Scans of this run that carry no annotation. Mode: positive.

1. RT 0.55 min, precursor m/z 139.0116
78.9960/31; 95.0122/5; 97.0079/100; 99.0024/8; 100.9954/5; 108.9874/6; 115.0171/4; 118.0132/8; 122.9694/18; 125.9535/5

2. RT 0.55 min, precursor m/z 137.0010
77.9860/32; 86.0022/15; 86.9919/80; 95.0077/100; 95.9983/83; 97.0005/7; 104.0142/48; 108.0105/10; 116.0068/24; 118.0007/7

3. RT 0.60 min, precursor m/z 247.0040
124.9992/32; 140.9964/18; 143.0115/34; 143.9830/30; 159.0064/100; 168.9176/20; 168.9899/40; 171.9037/20; 186.9272/29; 187.0007/60

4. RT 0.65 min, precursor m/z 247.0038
125.0017/13; 140.9973/19; 143.0115/43; 143.9818/44; 159.0065/100; 168.9174/20; 168.9899/28; 171.9033/15; 186.9297/23; 187.0006/56

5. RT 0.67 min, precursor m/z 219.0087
79.0549/4; 97.0066/4; 99.0045/5; 122.9879/6; 140.9969/17; 143.9821/35; 145.9770/6; 158.9538/13; 159.0065/100; 219.0105/14

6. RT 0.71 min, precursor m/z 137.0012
77.9873/33; 78.0122/12; 86.0029/29; 86.9933/81; 87.9895/9; 95.0076/100; 95.9986/52; 97.0039/13; 104.0145/33; 116.0045/16

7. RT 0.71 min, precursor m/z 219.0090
97.0044/9; 99.0026/24; 125.9714/24; 140.9958/27; 143.9310/15; 143.9827/37; 157.0087/9; 158.9550/21; 159.0069/100; 176.9776/13

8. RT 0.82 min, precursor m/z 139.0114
78.9959/59; 88.9902/26; 97.0073/100; 99.0030/7; 104.9582/17; 106.0123/7; 118.0157/8; 120.9898/16; 122.9695/19; 124.9798/7

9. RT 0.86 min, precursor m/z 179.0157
101.0033/100; 110.0102/8; 119.0134/9; 134.9552/9; 140.0093/40; 142.9731/35; 143.9825/16; 152.9653/10; 159.0068/100; 174.9824/14

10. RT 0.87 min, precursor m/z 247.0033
125.0030/17; 140.9964/17; 143.0102/45; 143.9836/31; 159.0057/100; 168.9148/20; 168.9919/25; 171.9034/30; 186.9281/53; 187.0020/73

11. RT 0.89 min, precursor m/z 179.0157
101.0020/66; 106.0103/11; 119.0158/9; 133.0008/7; 134.9565/10; 140.0105/29; 142.9748/30; 158.9730/6; 159.0056/100; 174.9832/23

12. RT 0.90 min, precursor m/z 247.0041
90.9016/15; 140.9959/29; 143.0114/54; 143.9819/36; 153.8922/23; 159.0061/100; 168.9903/42; 171.9039/52; 186.9270/45; 187.0007/64

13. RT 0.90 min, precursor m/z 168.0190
79.0034/13; 92.9892/12; 100.0005/61; 101.0039/33; 101.9973/100; 108.0164/78; 109.0057/36; 110.0059/20; 111.0031/20; 138.0175/21

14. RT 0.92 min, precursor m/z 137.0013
77.9873/26; 80.0094/17; 86.0017/58; 86.9930/100; 87.9304/24; 95.0083/96; 95.9991/99; 99.0052/21; 104.0135/85; 116.0043/20

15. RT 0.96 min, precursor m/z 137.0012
77.9879/48; 86.0028/22; 86.9925/81; 87.9985/20; 94.9046/6; 95.0083/100; 95.9992/38; 103.9729/9; 104.0143/54; 116.0077/11

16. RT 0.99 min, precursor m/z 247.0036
125.0004/20; 143.0105/38; 143.9858/32; 153.8923/29; 159.0065/100; 168.9180/24; 168.9900/29; 171.9026/29; 186.9274/54; 187.0015/65

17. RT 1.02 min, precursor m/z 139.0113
78.9972/33; 79.0195/11; 88.9913/8; 92.9832/6; 97.0074/100; 98.9999/12; 104.0158/5; 104.9602/6; 108.9905/11; 109.0099/8

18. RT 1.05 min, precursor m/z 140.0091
78.9959/22; 97.0070/100; 99.0024/44; 105.9977/10; 110.0067/18; 117.0138/12; 124.9635/24; 124.9900/9; 125.9703/10; 126.9508/8

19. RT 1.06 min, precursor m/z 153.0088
78.9960/18; 97.0065/100; 101.0134/24; 104.9949/18; 110.0196/17; 123.0059/34; 123.9742/19; 140.9778/36; 141.0163/39; 141.9872/20

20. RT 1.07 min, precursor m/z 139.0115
78.9941/20; 79.0233/16; 88.9915/17; 94.9734/8; 95.9998/19; 97.0069/100; 99.0012/11; 104.9576/23; 118.0157/8; 123.9765/8

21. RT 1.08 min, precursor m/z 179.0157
92.0518/10; 99.0011/9; 101.0023/73; 119.0140/10; 134.9551/9; 140.0106/58; 142.9749/35; 143.0033/9; 143.9807/9; 159.0061/100

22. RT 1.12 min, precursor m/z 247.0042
125.0005/27; 140.9954/18; 143.0129/45; 143.9819/34; 159.0063/100; 168.9164/32; 168.9937/30; 171.9061/26; 186.9249/31; 187.0019/84

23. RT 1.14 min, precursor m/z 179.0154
101.0027/86; 119.0137/22; 140.0105/48; 142.9763/23; 143.9831/10; 152.9657/10; 159.0055/100; 160.0067/9; 174.9855/21; 175.9830/12

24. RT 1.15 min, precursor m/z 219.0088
99.0016/7; 116.0020/4; 140.9987/14; 143.9841/38; 158.9533/10; 159.0059/100; 160.9986/5; 178.9489/4; 200.9974/5; 219.0068/21

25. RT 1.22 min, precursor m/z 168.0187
72.9369/13; 79.0038/13; 92.9921/17; 100.0002/39; 101.0097/19; 101.9985/75; 108.0166/100; 111.0036/17; 137.0138/16; 138.0163/36

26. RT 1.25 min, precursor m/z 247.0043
124.9988/22; 140.9975/21; 143.0112/55; 143.9825/46; 159.0068/100; 168.9160/29; 168.9908/24; 171.9031/33; 186.9276/47; 187.0009/95

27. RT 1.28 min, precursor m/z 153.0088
78.9974/31; 97.0067/100; 101.0144/28; 108.9893/17; 109.0102/28; 118.0172/14; 123.0077/21; 140.9782/22; 141.0149/17; 141.9877/14

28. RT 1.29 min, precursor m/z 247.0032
140.9964/22; 143.0118/33; 143.9833/22; 153.8919/14; 159.0073/100; 168.9169/19; 168.9915/15; 171.9046/11; 186.9269/36; 187.0003/35

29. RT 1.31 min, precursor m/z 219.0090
78.9976/6; 97.0084/10; 125.9727/11; 134.9458/6; 141.0013/8; 143.9840/40; 152.9677/13; 159.0058/100; 168.9531/7; 219.0071/15

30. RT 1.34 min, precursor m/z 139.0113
78.9964/30; 88.9866/5; 97.0071/100; 97.9961/5; 101.0670/5; 104.9616/4; 106.0037/4; 108.9886/4; 118.0167/9; 122.9675/7

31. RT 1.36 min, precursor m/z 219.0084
97.0065/5; 108.0016/5; 125.9713/10; 134.9558/11; 140.9997/32; 143.9335/5; 143.9838/30; 152.9667/5; 158.9527/15; 159.0066/100

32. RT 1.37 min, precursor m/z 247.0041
125.0021/39; 140.9957/29; 143.0117/58; 143.9820/44; 159.0056/100; 168.9176/35; 168.9906/55; 171.9052/49; 186.9276/59; 187.0007/81

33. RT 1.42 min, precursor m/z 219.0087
78.9965/6; 97.0085/8; 99.0025/11; 110.9862/9; 140.9965/19; 143.9825/27; 159.0069/100; 160.0143/6; 200.9947/8; 219.0105/14

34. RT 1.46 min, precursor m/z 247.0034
124.9999/33; 140.9961/20; 143.0105/38; 143.9823/51; 159.0051/100; 168.9175/34; 168.9909/34; 171.9036/21; 186.9275/65; 187.0017/65

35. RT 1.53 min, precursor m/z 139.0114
78.9963/27; 88.9918/8; 90.9780/4; 95.9948/4; 97.0068/100; 99.0034/7; 103.0022/4; 118.0151/4; 122.9688/4; 125.9537/7

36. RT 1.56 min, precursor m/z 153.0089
78.9954/13; 97.0078/100; 101.0125/33; 104.9946/24; 108.9921/13; 109.0099/23; 123.0081/37; 139.0004/13; 141.0147/43; 141.9883/15

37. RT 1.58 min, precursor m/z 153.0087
78.9951/26; 97.0070/100; 104.9951/16; 110.0188/18; 118.0151/21; 123.0071/21; 132.0097/17; 140.9801/27; 141.0140/15; 141.9825/14

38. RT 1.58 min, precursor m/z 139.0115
78.9953/28; 79.0217/24; 86.9929/9; 87.9987/8; 95.0089/11; 97.0077/100; 105.9658/8; 109.0109/18; 118.0137/10; 122.9695/16

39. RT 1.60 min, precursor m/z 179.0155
79.0193/11; 79.9820/13; 91.0520/14; 92.0554/25; 101.0024/96; 110.0099/14; 140.0078/35; 142.9748/78; 159.0049/100; 174.9821/17

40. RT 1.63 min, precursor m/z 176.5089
76.9970/7; 77.9871/5; 86.0024/28; 86.9925/9; 95.0086/100; 95.9996/14; 104.0135/42; 116.0049/23; 125.0101/11; 146.0072/16

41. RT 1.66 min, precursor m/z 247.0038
124.9988/31; 140.9961/35; 143.0109/53; 143.9820/51; 159.0063/100; 168.9898/32; 171.9013/25; 186.9260/48; 187.0007/81; 189.9109/24

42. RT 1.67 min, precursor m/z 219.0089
80.9911/4; 99.0015/18; 140.9943/14; 143.9836/34; 145.9791/4; 157.0086/6; 158.9523/7; 159.0050/100; 161.0108/6; 219.0094/11

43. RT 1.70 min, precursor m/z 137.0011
77.9864/17; 86.0027/25; 86.9933/100; 87.9975/8; 95.0082/67; 95.9978/76; 104.0136/29; 116.0045/14; 118.9461/9; 125.0119/8

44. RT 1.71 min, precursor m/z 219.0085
79.0130/11; 97.0075/14; 99.0003/10; 118.9171/6; 125.9696/17; 140.9955/25; 143.9301/14; 143.9821/52; 158.9601/9; 159.0063/100

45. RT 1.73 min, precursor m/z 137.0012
77.9853/11; 86.0028/18; 86.9930/79; 87.9300/7; 95.0093/100; 95.9992/50; 104.0133/31; 107.0018/4; 116.0072/31; 125.0105/7

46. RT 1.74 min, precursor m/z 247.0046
124.9987/27; 143.0119/51; 143.9835/49; 153.8932/22; 159.0061/100; 168.9165/41; 168.9903/23; 171.9008/24; 186.9254/42; 187.0010/79

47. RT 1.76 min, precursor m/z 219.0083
97.0054/6; 99.0029/12; 99.0959/5; 125.9740/8; 140.9937/22; 143.9310/6; 143.9832/56; 145.9753/6; 158.9573/14; 159.0061/100

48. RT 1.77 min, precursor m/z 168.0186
79.0116/11; 91.9867/12; 99.9997/48; 100.9892/21; 101.9976/62; 108.0166/100; 109.0064/46; 111.0042/10; 121.9879/13; 138.0168/47

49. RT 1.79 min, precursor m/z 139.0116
78.9954/34; 90.9986/12; 97.0060/100; 97.9933/12; 99.0034/17; 105.9663/8; 109.0090/10; 118.0144/18; 122.9712/12; 124.9858/10

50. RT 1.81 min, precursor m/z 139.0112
78.9949/49; 79.0187/11; 79.9858/10; 87.9941/14; 96.9764/11; 97.0062/100; 99.0042/20; 118.0142/12; 120.9860/12; 122.9666/12

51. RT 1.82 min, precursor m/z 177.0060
86.0026/38; 86.9940/16; 95.0084/100; 96.0061/27; 97.0041/19; 104.0142/26; 105.0113/14; 116.0053/20; 117.0039/20; 147.0060/10

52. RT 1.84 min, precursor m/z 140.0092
78.9964/100; 80.9898/28; 97.0051/68; 99.0027/64; 101.9957/38; 115.0049/19; 117.0017/23; 117.0141/28; 124.9638/61; 127.9691/19

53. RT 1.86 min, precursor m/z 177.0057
86.0026/49; 86.9944/20; 95.0082/100; 96.0052/41; 97.0021/13; 104.0134/50; 116.0051/20; 117.0047/20; 125.0114/8; 126.0085/18

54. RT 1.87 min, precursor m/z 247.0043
90.9024/44; 125.0004/40; 143.0115/58; 143.9846/43; 153.8926/38; 159.0065/100; 168.9913/42; 186.9268/70; 187.0017/55; 189.9155/33

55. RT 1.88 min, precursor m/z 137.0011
77.9857/26; 86.0038/37; 86.9921/68; 87.9961/19; 95.0085/100; 95.9991/47; 97.0023/23; 99.0055/14; 104.0134/47; 116.0040/12

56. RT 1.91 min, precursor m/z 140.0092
78.9959/100; 80.9915/20; 88.9914/20; 97.0066/59; 99.0007/38; 104.9585/14; 105.0418/23; 119.0121/22; 124.9645/40; 125.9732/17

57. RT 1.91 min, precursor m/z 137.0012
76.9717/9; 77.9875/30; 86.0034/28; 86.9925/96; 87.9992/14; 95.0095/86; 95.9981/98; 104.0144/100; 108.0086/10; 116.0052/27

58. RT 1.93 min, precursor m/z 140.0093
77.9863/18; 78.9942/48; 80.9936/17; 95.0125/25; 97.0066/100; 99.0032/59; 110.0079/24; 116.9984/14; 125.0038/17; 127.9470/13

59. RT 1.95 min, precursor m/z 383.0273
134.9553/21; 136.9375/5; 150.9504/17; 151.9585/5; 152.9657/17; 168.9609/11; 221.0669/4; 261.0229/22; 279.0341/100; 280.0365/9

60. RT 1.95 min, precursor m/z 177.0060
86.0027/22; 86.9934/13; 95.0088/100; 96.0059/32; 104.0140/42; 116.0051/30; 117.0005/15; 125.0108/15; 126.0086/16; 147.0051/11

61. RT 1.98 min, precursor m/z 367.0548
87.9464/11; 159.0330/11; 185.0481/25; 195.0607/10; 203.0580/63; 221.0701/74; 245.0514/16; 263.0634/100; 264.0706/9; 281.0747/50

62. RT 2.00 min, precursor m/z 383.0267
134.9560/24; 135.9571/4; 150.9500/19; 151.9573/6; 152.9660/11; 168.9612/9; 221.0740/5; 261.0230/22; 279.0345/100; 280.0360/9

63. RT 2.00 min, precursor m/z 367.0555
167.0378/10; 185.0485/35; 195.0626/23; 203.0601/53; 221.0690/100; 245.0517/23; 263.0639/80; 281.0716/36; 289.0403/10; 307.0587/16

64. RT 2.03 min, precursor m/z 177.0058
86.0021/33; 86.9937/22; 95.0085/100; 96.0060/41; 104.0140/40; 105.0107/17; 116.0053/40; 117.0048/28; 126.0079/10; 146.0068/11

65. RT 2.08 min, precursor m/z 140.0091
78.9925/85; 80.9918/36; 93.9823/28; 97.0069/99; 99.0031/27; 101.0030/40; 105.9623/22; 108.9720/37; 124.9644/100; 125.9739/33

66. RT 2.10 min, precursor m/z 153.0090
78.9968/33; 79.0198/16; 97.0059/100; 101.0143/26; 118.0135/13; 121.0284/21; 123.0106/13; 138.9962/11; 140.9768/24; 141.0195/14

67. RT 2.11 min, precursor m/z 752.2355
177.0554/2; 314.0445/2; 315.0522/14; 329.0655/100; 330.0682/18; 331.0774/2; 491.1185/20; 492.1243/3; 637.1793/6; 638.1833/2

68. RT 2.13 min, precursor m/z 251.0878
79.0195/48; 95.0089/35; 116.0056/34; 134.9775/100; 152.9900/80; 170.9996/18; 197.0516/40; 215.0602/46; 233.0683/43; 251.0882/63

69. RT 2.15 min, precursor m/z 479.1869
107.0484/18; 163.0387/3; 219.0170/3; 251.0890/100; 252.0917/8; 253.1015/4; 274.0545/3; 277.0260/3; 327.0760/4; 403.0548/11

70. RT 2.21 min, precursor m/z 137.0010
77.9866/36; 86.0041/16; 86.9924/71; 87.9272/6; 87.9972/7; 95.0087/100; 95.9973/61; 96.9956/6; 104.0149/30; 116.0046/6

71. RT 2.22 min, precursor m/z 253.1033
79.0214/30; 79.0511/24; 131.0890/23; 155.0387/31; 171.0007/28; 175.0275/26; 193.0924/22; 199.0604/31; 243.0914/32; 253.1051/100

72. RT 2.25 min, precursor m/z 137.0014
71.0036/7; 77.9842/11; 86.0041/15; 86.9917/100; 95.0090/98; 95.9974/88; 97.0014/12; 104.0126/81; 116.0046/20; 125.0078/9

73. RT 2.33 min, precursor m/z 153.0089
78.9955/57; 79.0203/14; 97.0069/100; 101.0139/20; 104.9938/15; 106.9732/14; 122.9688/15; 123.0049/8; 140.9794/15; 141.0178/28

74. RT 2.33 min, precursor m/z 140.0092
78.9954/87; 79.0205/22; 80.9925/18; 97.0069/100; 99.0022/59; 104.9992/17; 117.0112/38; 124.9645/50; 124.9986/20; 126.9945/27

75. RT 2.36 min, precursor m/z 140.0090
72.9359/24; 78.9938/22; 88.9894/33; 96.9834/21; 97.0070/37; 99.0012/61; 108.9715/24; 108.9983/25; 124.9646/100; 125.0044/37

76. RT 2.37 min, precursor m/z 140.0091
78.9950/20; 87.9951/27; 96.9889/25; 97.0062/100; 99.0039/79; 105.9611/19; 123.9804/14; 124.9617/23; 125.9753/17; 131.0303/13

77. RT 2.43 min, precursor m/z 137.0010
77.9870/20; 86.0026/32; 86.9921/89; 87.9859/7; 95.0086/85; 95.9986/100; 99.0042/9; 104.0137/51; 116.0044/17; 125.0093/12

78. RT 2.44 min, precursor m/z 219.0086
79.0210/7; 99.0007/6; 103.9551/4; 122.9848/4; 125.9707/6; 134.9545/7; 141.9874/5; 143.9828/37; 158.9544/13; 159.0064/100

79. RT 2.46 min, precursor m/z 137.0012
76.9954/15; 77.9864/25; 86.0030/19; 86.9921/90; 95.0086/100; 95.9979/70; 104.0134/52; 108.0102/8; 116.0048/22; 125.0105/9

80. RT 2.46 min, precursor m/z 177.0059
86.0032/29; 86.9946/13; 87.9929/12; 95.0088/100; 96.0068/21; 97.0009/15; 104.0140/54; 116.0049/30; 117.9996/12; 147.0029/16

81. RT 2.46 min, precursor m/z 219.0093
79.0151/8; 92.9753/13; 97.0068/9; 125.9735/13; 140.9939/22; 143.9280/14; 143.9835/35; 158.9521/8; 159.0065/100; 219.0068/14

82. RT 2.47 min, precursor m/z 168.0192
92.9921/28; 100.0008/100; 101.0047/39; 101.9974/82; 108.0157/79; 109.0098/56; 110.0105/18; 111.0025/17; 138.0191/95; 138.9870/18

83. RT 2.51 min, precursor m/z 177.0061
76.9963/10; 86.0028/33; 86.9959/20; 95.0082/100; 96.0054/30; 97.0019/10; 104.0135/44; 116.0054/32; 117.0035/22; 125.0101/15

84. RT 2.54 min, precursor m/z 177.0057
86.0026/29; 86.9947/14; 95.0083/100; 96.0056/28; 104.0135/37; 105.0106/10; 116.0051/22; 117.0038/17; 125.0111/11; 147.0050/17

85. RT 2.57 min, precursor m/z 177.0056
86.0021/24; 95.0082/100; 96.0040/37; 97.0027/14; 104.0135/55; 105.0114/19; 108.9954/10; 116.0051/18; 117.0037/12; 125.0109/13

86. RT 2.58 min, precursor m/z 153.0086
74.9293/10; 78.9964/16; 79.0221/12; 97.0069/100; 101.0125/23; 109.0097/15; 123.0080/33; 141.0154/33; 141.9870/11; 150.9623/10

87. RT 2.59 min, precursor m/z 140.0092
79.0153/15; 80.9893/13; 88.9914/30; 90.9785/15; 97.0067/100; 99.0026/54; 101.9937/15; 117.0135/21; 124.9645/15; 134.9585/12

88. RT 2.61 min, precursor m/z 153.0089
78.9954/41; 90.9488/14; 97.0073/100; 104.9573/12; 104.9942/13; 123.0025/14; 138.9997/11; 140.9787/30; 141.0173/16; 141.9888/12

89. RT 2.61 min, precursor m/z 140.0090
78.9972/25; 79.0165/14; 80.9922/47; 95.9171/9; 97.0073/93; 99.0034/100; 106.9774/17; 108.9689/10; 115.0178/9; 124.9634/26

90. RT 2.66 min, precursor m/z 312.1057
95.0059/23; 105.0671/20; 116.0052/31; 125.0097/25; 128.0607/17; 134.9785/100; 152.9893/96; 171.0011/44; 212.9907/31; 225.0898/17

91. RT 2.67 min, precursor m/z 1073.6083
373.1999/100; 374.2029/19; 391.2107/19; 392.2154/4; 720.9102/3; 721.4064/4; 721.9074/3; 722.4110/2; 723.4114/10; 724.4160/3

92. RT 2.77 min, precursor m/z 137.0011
76.9978/12; 77.9857/22; 86.0020/21; 86.9913/47; 95.0081/100; 95.9982/56; 104.0141/41; 107.0013/11; 116.0047/12; 125.0085/19

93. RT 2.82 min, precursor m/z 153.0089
79.0168/12; 88.9941/14; 97.0075/100; 101.0104/26; 104.9951/12; 109.0112/17; 123.0070/24; 140.9782/15; 141.0141/40; 142.9949/14

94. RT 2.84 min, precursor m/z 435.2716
91.0538/48; 93.0692/85; 105.0702/61; 107.0849/65; 119.0847/84; 131.0859/62; 133.1008/68; 139.0756/100; 147.1164/72; 159.1171/49

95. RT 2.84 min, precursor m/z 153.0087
78.9917/19; 97.0081/100; 101.0114/14; 104.9907/17; 110.0178/22; 122.9675/16; 123.0126/11; 132.0093/19; 140.9802/12; 141.9882/13

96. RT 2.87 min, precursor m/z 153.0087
78.9963/67; 79.0213/23; 97.0069/100; 101.0139/44; 110.0188/15; 123.0082/19; 138.9995/14; 140.9785/13; 141.9874/31; 150.9651/14

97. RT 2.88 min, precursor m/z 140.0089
78.9963/30; 80.9929/17; 95.9967/7; 97.0075/63; 99.0037/100; 101.9435/8; 104.9412/7; 110.0074/15; 115.0087/8; 131.9980/7

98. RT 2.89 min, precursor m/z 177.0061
86.0022/27; 86.9968/10; 95.0084/100; 96.0051/27; 104.0138/54; 105.0122/13; 116.0052/27; 117.0042/23; 117.9996/9; 126.0110/8

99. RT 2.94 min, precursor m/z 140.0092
78.9948/29; 79.0151/14; 80.9920/31; 97.0079/100; 99.0007/77; 108.9972/17; 118.0191/16; 119.0123/19; 124.9611/20; 125.9769/26

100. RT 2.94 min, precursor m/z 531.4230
107.0845/95; 109.1000/66; 121.0993/49; 125.0952/67; 133.1006/60; 147.1167/66; 149.1316/100; 201.1641/64; 423.3637/54; 441.3733/70

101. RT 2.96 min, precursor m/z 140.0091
78.9943/28; 80.9898/18; 88.9920/18; 90.9842/15; 97.0067/100; 99.0027/94; 110.0078/20; 122.9722/14; 124.9632/35; 125.0019/12

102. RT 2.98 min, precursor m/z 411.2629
105.0699/18; 120.0821/7; 128.1461/9; 131.0480/7; 150.1267/80; 151.1311/11; 168.1754/8; 249.1820/7; 281.2170/7; 411.2630/100

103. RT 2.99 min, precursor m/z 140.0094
80.9918/50; 88.0005/27; 88.9928/37; 95.0114/27; 97.0060/67; 98.0021/41; 99.0029/100; 102.9857/21; 117.0127/43; 124.9616/73

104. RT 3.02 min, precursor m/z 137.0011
77.9897/14; 85.9983/12; 86.9916/79; 87.9947/9; 95.0084/100; 95.9974/73; 97.0039/8; 104.0130/59; 116.0063/8; 125.0069/9

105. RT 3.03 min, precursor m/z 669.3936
84.0798/49; 120.0795/21; 154.1225/45; 253.1534/67; 270.1795/43; 372.2291/25; 381.2484/26; 409.2438/20; 558.3330/28; 669.3991/100

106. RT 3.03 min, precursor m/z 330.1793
185.0584/38; 186.0635/88; 198.0813/31; 213.0865/22; 214.0585/72; 215.0645/29; 228.1134/100; 256.1077/98; 312.1714/97; 330.1810/38

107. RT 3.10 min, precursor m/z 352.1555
84.0812/57; 137.0980/30; 172.0820/18; 207.1020/42; 208.1088/21; 307.1493/100; 313.1509/94; 317.2081/27; 322.1538/92; 322.6610/17

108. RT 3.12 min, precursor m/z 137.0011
77.9878/13; 78.0104/7; 86.0018/25; 86.9918/76; 95.0084/100; 95.9980/96; 100.9857/8; 102.9543/7; 104.0132/27; 116.0061/10

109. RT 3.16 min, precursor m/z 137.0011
76.9979/12; 77.9875/30; 86.0027/40; 86.9925/81; 95.0083/58; 95.9984/100; 104.0132/53; 107.0003/11; 116.0052/31; 125.0115/31

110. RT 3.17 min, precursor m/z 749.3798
233.1261/7; 376.1818/7; 390.1938/4; 412.1769/6; 472.2904/3; 473.2404/15; 479.2646/4; 650.3213/31; 651.3253/7; 749.3899/100

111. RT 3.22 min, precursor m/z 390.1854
121.0636/30; 149.0863/23; 164.1064/100; 231.1079/59; 240.1109/43; 285.1118/21; 332.1497/27; 338.1357/23; 340.6539/76; 390.1877/90

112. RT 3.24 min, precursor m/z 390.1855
121.0648/60; 134.0124/18; 164.1071/57; 222.0970/15; 231.1053/36; 285.1137/13; 317.6572/20; 326.6564/14; 332.1489/22; 390.1893/100

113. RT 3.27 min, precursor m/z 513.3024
84.0795/100; 114.0897/41; 120.0807/45; 225.1635/26; 243.1488/71; 253.1554/42; 271.1406/40; 384.2305/29; 400.2240/62; 495.3011/24

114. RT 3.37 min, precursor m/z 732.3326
151.0754/6; 152.0791/1; 164.0778/1; 193.0740/5; 194.0813/100; 195.0849/9; 206.0800/2; 219.1403/3; 262.1439/80; 263.1473/10

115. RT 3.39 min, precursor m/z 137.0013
77.9903/22; 86.0036/30; 86.9920/100; 95.0079/91; 95.9979/93; 99.0057/12; 104.0139/46; 105.0049/12; 116.0058/19; 125.0099/19

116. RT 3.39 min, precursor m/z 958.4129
215.1058/6; 289.1096/6; 323.1650/19; 324.1649/6; 379.1894/10; 397.2023/42; 425.2014/7; 453.1883/12; 471.2033/100; 472.2028/21

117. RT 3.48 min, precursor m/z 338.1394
79.0192/98; 152.0336/100; 152.9927/38; 191.0391/36; 215.9849/55; 225.0487/46; 231.0573/51; 243.0553/47; 244.0659/45; 285.0479/40

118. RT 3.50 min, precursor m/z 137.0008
77.9867/21; 78.9800/10; 86.0028/43; 86.9921/82; 95.0082/100; 95.9974/99; 97.0058/16; 104.0133/38; 109.9886/11; 116.0054/30

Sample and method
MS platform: Maxis II HD Bruker q-TOF
Study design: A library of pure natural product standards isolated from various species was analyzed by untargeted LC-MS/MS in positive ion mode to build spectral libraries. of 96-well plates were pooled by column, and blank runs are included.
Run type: standard
Study: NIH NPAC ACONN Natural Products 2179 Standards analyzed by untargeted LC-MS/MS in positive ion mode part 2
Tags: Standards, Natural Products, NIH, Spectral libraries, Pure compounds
